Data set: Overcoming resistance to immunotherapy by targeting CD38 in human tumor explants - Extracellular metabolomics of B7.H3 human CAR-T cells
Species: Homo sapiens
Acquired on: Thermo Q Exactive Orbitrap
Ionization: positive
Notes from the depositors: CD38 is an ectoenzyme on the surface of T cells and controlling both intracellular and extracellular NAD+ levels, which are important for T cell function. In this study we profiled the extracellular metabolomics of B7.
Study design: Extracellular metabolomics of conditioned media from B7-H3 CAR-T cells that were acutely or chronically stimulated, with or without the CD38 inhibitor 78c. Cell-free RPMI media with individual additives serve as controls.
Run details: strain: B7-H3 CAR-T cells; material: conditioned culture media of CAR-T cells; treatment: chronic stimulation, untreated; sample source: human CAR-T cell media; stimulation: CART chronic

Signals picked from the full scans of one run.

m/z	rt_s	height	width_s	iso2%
283.140	496	3.1e6	17	-
950.822	496	2.2e6	21	-
261.108	496	1.5e6	14	-
142.074	496	1.3e6	14	-
173.092	496	1.0e6	17	-
245.113	496	9.7e5	13	-
855.740	496	5.9e5	7	-
166.110	496	4.0e5	14	-
237.108	496	3.9e5	17	-
228.134	496	3.7e5	33	-
74.024	498	2.3e6	13	-
951.045	498	1.9e6	20	-
231.145	498	1.7e6	15	-
75.026	498	1.4e6	13	-
951.268	498	1.2e6	21	-
243.109	498	6.4e5	16	-
321.093	498	4.2e5	39	-
377.141	498	3.8e5	10	-
238.071	499	2.7e6	13	-
102.055	499	2.1e6	17	-
114.066	499	1.9e6	16	-
148.043	499	6.7e5	14	-
154.044	499	6.7e5	13	-
457.149	499	4.7e5	12	-
331.099	499	4.5e5	8	-
158.056	499	4.3e5	12	-
255.134	499	4.2e5	15	-
856.040	499	3.4e5	26	-
242.066	500	1.7e6	10	-
167.053	500	1.4e6	15	-
204.009	500	1.1e6	12	-
226.071	500	1.0e6	26	-
167.051	500	4.9e5	10	-
210.017	500	3.3e5	13	-
330.059	501	1.6e6	14	-
166.061	501	1.3e6	13	-
166.059	501	8.1e5	16	-
291.640	502	1.7e6	50	-
855.941	502	5.2e5	18	-
504.150	502	3.7e5	8	-
